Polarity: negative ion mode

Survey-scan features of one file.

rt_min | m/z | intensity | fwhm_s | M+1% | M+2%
8.82 | 126.866 | 4.1e0 | 4 | - | -
8.83 | 207.834 | 1.2e1 | 5 | - | -
8.83 | 183.013 | 1.2e1 | 9 | - | -
8.84 | 172.867 | 8.6e0 | 4 | - | -
8.84 | 122.896 | 7.1e0 | 8 | - | -
8.84 | 113.925 | 3.0e0 | 5 | - | -
8.85 | 102.944 | 2.3e1 | 5 | - | -
8.85 | 125.926 | 1.8e1 | 12 | - | -
8.85 | 499.773 | 2.0e0 | 3 | - | -
8.85 | 197.806 | 1.1e1 | 6 | - | -
8.85 | 163.841 | 5.4e0 | 4 | - | -
8.85 | 174.828 | 4.1e0 | 5 | - | -
8.85 | 180.982 | 2.0e0 | 4 | - | -
8.86 | 162.833 | 1.5e1 | 4 | - | -
8.86 | 132.903 | 2.0e0 | 5 | - | -
8.87 | 199.806 | 1.1e1 | 3 | - | -
8.89 | 117.927 | 2.5e1 | 9 | - | -
8.89 | 1924.073 | 2.0e0 | 3 | - | -
8.90 | 101.943 | 5.8e0 | 8 | - | -
8.90 | 378.779 | 3.0e0 | 5 | - | -
8.90 | 171.934 | 3.0e0 | 5 | - | -
8.91 | 134.988 | 1.5e1 | 8 | - | -
8.91 | 1957.913 | 3.0e0 | 4 | - | -
8.92 | 349.181 | 1.1e1 | 6 | - | -
8.93 | 206.971 | 1.9e1 | 9 | - | -
8.94 | 510.030 | 1.6e1 | 5 | - | -
8.94 | 144.918 | 1.4e1 | 6 | - | -
8.94 | 618.045 | 6.1e0 | 3 | - | -
8.95 | 144.922 | 1.3e1 | 11 | - | -
8.96 | 134.892 | 1.8e1 | 18 | - | -
8.96 | 103.917 | 1.6e1 | 10 | - | -
8.96 | 168.835 | 7.1e0 | 3 | - | -
8.96 | 647.014 | 1.5e1 | 4 | - | -
8.97 | 511.091 | 1.6e1 | 5 | - | -
8.98 | 532.086 | 9.1e0 | 4 | - | -
8.98 | 173.866 | 8.1e0 | 4 | - | -
8.99 | 199.804 | 1.0e1 | 6 | - | -
8.99 | 630.001 | 6.1e0 | 4 | - | -
8.99 | 122.893 | 6.1e0 | 5 | - | -
9.00 | 112.984 | 9.1e0 | 5 | - | -
9.02 | 146.932 | 1.4e1 | 5 | - | -
9.03 | 162.983 | 1.2e1 | 6 | - | -
9.03 | 135.899 | 1.2e1 | 6 | - | -
9.03 | 174.828 | 7.1e0 | 4 | - | -
9.04 | 134.896 | 1.7e1 | 4 | - | -
9.05 | 160.843 | 1.4e1 | 4 | - | -
9.05 | 141.866 | 1.1e1 | 5 | - | -
9.05 | 262.850 | 8.0e0 | 3 | - | -
9.05 | 136.907 | 5.1e0 | 4 | - | -
9.06 | 162.836 | 1.5e1 | 7 | - | -
9.06 | 217.858 | 1.2e1 | 4 | - | -
9.06 | 174.869 | 1.2e1 | 5 | - | -
9.07 | 125.873 | 3.4e1 | 14 | - | -
9.07 | 127.868 | 2.2e1 | 8 | - | -
9.07 | 173.872 | 1.8e1 | 11 | - | -
9.07 | 556.009 | 1.1e1 | 3 | - | -
9.07 | 144.921 | 1.6e1 | 10 | - | -
9.07 | 145.927 | 1.4e1 | 4 | - | -
9.08 | 123.897 | 9.4e0 | 3 | - | -
9.09 | 169.906 | 6.1e0 | 6 | - | -
9.10 | 236.101 | 2.9e1 | 6 | - | -
9.10 | 162.840 | 2.1e1 | 9 | - | -
9.10 | 101.925 | 8.1e0 | 4 | - | -
9.12 | 236.103 | 2.7e1 | 10 | - | -
9.12 | 118.928 | 7.2e0 | 9 | - | -
9.13 | 170.836 | 1.4e1 | 6 | - | -
9.14 | 221.158 | 1.9e1 | 5 | - | -
9.14 | 511.086 | 8.1e0 | 4 | - | -
9.14 | 118.993 | 6.1e0 | 4 | - | -
9.15 | 215.865 | 1.1e1 | 4 | - | -
9.15 | 128.927 | 4.1e0 | 5 | - | -
9.16 | 125.928 | 2.4e1 | 6 | - | -
9.16 | 114.934 | 1.4e1 | 11 | - | -
9.16 | 141.868 | 1.3e1 | 6 | - | -
9.16 | 187.971 | 9.5e0 | 4 | - | -
9.17 | 137.008 | 3.4e1 | 8 | - | -
9.17 | 556.007 | 7.1e0 | 5 | - | -
9.17 | 325.182 | 3.0e0 | 3 | - | -
9.18 | 102.948 | 2.9e1 | 26 | - | -
9.18 | 117.927 | 2.0e1 | 11 | - | -
9.18 | 293.174 | 1.3e1 | 5 | - | -
9.18 | 179.845 | 6.1e0 | 4 | - | -
9.18 | 502.077 | 6.1e0 | 5 | - | -
9.18 | 178.864 | 3.9e0 | 4 | - | -
9.20 | 183.012 | 1.6e1 | 5 | - | -
9.20 | 205.830 | 7.4e0 | 3 | - | -
9.21 | 531.082 | 2.3e1 | 3 | - | -
9.21 | 206.975 | 1.7e1 | 4 | - | -
9.21 | 134.888 | 1.4e1 | 6 | - | -
9.21 | 157.865 | 7.1e0 | 4 | - | -
9.22 | 145.925 | 1.6e1 | 3 | - | -
9.22 | 368.978 | 9.1e0 | 5 | - | -
9.23 | 178.977 | 1.1e1 | 7 | - | -
9.23 | 678.019 | 5.1e0 | 5 | - | -
9.23 | 104.927 | 4.9e0 | 5 | - | -
9.25 | 206.971 | 1.7e1 | 10 | - | -
9.27 | 160.840 | 2.0e1 | 12 | - | -
9.27 | 218.864 | 9.1e0 | 4 | - | -
9.29 | 218.856 | 9.1e0 | 5 | - | -
9.29 | 103.914 | 7.6e0 | 4 | - | -
9.29 | 155.866 | 5.1e0 | 5 | - | -
9.29 | 145.929 | 1.4e1 | 5 | - | -
9.30 | 100.931 | 2.8e1 | 42 | - | -
9.30 | 210.950 | 5.1e0 | 3 | - | -
9.31 | 174.825 | 4.1e0 | 4 | - | -
9.32 | 125.926 | 1.8e1 | 6 | - | -
9.32 | 101.929 | 5.1e0 | 6 | - | -
9.34 | 293.168 | 1.1e1 | 4 | - | -
9.34 | 134.983 | 1.1e1 | 6 | - | -
9.34 | 170.842 | 9.3e0 | 5 | - | -
9.34 | 144.923 | 1.6e1 | 5 | - | -
9.34 | 510.023 | 1.4e1 | 6 | - | -
9.34 | 178.974 | 1.1e1 | 4 | - | -
9.34 | 114.939 | 1.0e1 | 5 | - | -
9.35 | 103.917 | 1.5e1 | 17 | - | -
9.35 | 647.014 | 5.1e0 | 4 | - | -
9.36 | 163.849 | 6.1e0 | 5 | - | -
9.36 | 261.835 | 3.0e0 | 4 | - | -
9.37 | 405.261 | 1.8e1 | 13 | - | -
9.37 | 172.827 | 8.1e0 | 7 | - | -
9.37 | 169.886 | 5.1e0 | 3 | - | -
9.38 | 112.985 | 6.1e0 | 4 | - | -
9.38 | 171.926 | 6.1e0 | 4 | - | -
9.39 | 134.894 | 1.8e1 | 3 | - | -
9.39 | 272.794 | 7.1e0 | 5 | - | -
9.39 | 237.110 | 5.1e0 | 3 | - | -
9.40 | 368.973 | 3.3e1 | 16 | - | -
9.40 | 118.937 | 6.1e0 | 3 | - | -
9.40 | 162.981 | 1.2e1 | 5 | - | -
9.41 | 263.868 | 5.1e0 | 3 | - | -
9.41 | 182.901 | 3.0e0 | 3 | - | -
9.42 | 205.839 | 1.0e1 | 5 | - | -
9.43 | 146.939 | 1.2e1 | 6 | - | -
9.43 | 134.991 | 6.1e0 | 3 | - | -
9.44 | 168.837 | 7.5e0 | 6 | - | -
9.44 | 143.865 | 7.1e0 | 6 | - | -
9.44 | 188.840 | 3.0e0 | 2 | - | -
9.44 | 623.719 | 2.0e0 | 3 | - | -
9.45 | 127.870 | 2.7e1 | 26 | - | -
9.45 | 160.847 | 2.2e1 | 10 | - | -
9.45 | 221.155 | 9.1e0 | 6 | - | -
9.45 | 126.882 | 6.1e0 | 5 | - | -
9.45 | 164.836 | 6.1e0 | 7 | - | -
9.45 | 195.907 | 3.0e0 | 3 | - | -
9.45 | 387.708 | 2.0e0 | 3 | - | -
9.46 | 102.949 | 2.3e1 | 3 | - | -
9.46 | 128.930 | 4.1e0 | 4 | - | -
9.47 | 103.923 | 1.2e1 | 11 | - | -
9.47 | 126.935 | 3.0e0 | 7 | - | -
9.47 | 759.646 | 2.0e0 | 4 | - | -
9.48 | 173.870 | 1.6e1 | 4 | - | -
9.49 | 117.928 | 2.8e1 | 21 | - | -
9.50 | 207.829 | 8.1e0 | 8 | - | -
9.50 | 708.455 | 2.0e0 | 7 | - | -
9.51 | 162.983 | 1.3e1 | 7 | - | -
9.51 | 122.891 | 1.0e1 | 7 | - | -
9.51 | 205.835 | 9.1e0 | 4 | - | -
9.51 | 132.916 | 3.0e0 | 4 | - | -
9.51 | 544.713 | 3.0e0 | 4 | - | -
9.52 | 141.866 | 1.2e1 | 10 | - | -
9.52 | 178.978 | 8.1e0 | 4 | - | -
9.52 | 263.855 | 5.1e0 | 4 | - | -
9.52 | 352.836 | 3.0e0 | 3 | - | -
9.53 | 218.869 | 1.0e1 | 3 | - | -
9.53 | 174.824 | 9.1e0 | 4 | - | -
9.53 | 214.854 | 3.9e0 | 4 | - | -
9.53 | 175.876 | 3.0e0 | 5 | - | -
9.53 | 675.535 | 2.0e0 | 5 | - | -
9.54 | 206.972 | 1.9e1 | 7 | - | -
9.54 | 195.809 | 1.7e1 | 7 | - | -
9.54 | 173.872 | 1.5e1 | 4 | - | -
9.54 | 291.786 | 2.0e0 | 4 | - | -
9.54 | 948.376 | 2.0e0 | 6 | - | -
9.55 | 405.261 | 1.5e1 | 4 | - | -
9.55 | 114.931 | 1.1e1 | 3 | - | -
9.55 | 104.930 | 4.1e0 | 6 | - | -
9.56 | 215.874 | 6.1e0 | 4 | - | -
9.56 | 157.931 | 2.0e0 | 4 | - | -
9.56 | 173.866 | 1.5e1 | 8 | - | -
9.57 | 177.884 | 3.0e0 | 5 | - | -
9.57 | 342.813 | 3.0e0 | 5 | - | -
9.57 | 728.562 | 3.0e0 | 5 | - | -
9.58 | 118.989 | 1.0e1 | 6 | - | -
9.58 | 155.874 | 5.1e0 | 6 | - | -
9.58 | 198.867 | 5.1e0 | 5 | - | -
9.61 | 136.899 | 8.1e0 | 4 | - | -
9.61 | 122.901 | 7.1e0 | 3 | - | -
9.61 | 119.918 | 3.0e0 | 4 | - | -
9.62 | 165.905 | 5.1e0 | 6 | - | -
9.62 | 201.796 | 4.1e0 | 5 | - | -
9.62 | 177.921 | 4.1e0 | 3 | - | -
9.63 | 146.944 | 1.2e1 | 5 | - | -
9.63 | 174.873 | 1.1e1 | 7 | - | -
9.63 | 112.983 | 1.0e1 | 4 | - | -
9.63 | 143.862 | 6.1e0 | 10 | - | -
9.63 | 334.788 | 3.0e0 | 3 | - | -
9.63 | 332.750 | 2.0e0 | 4 | - | -
9.64 | 102.947 | 2.7e1 | 9 | - | -
9.64 | 134.987 | 1.0e1 | 13 | - | -
9.65 | 161.857 | 1.3e1 | 3 | - | -
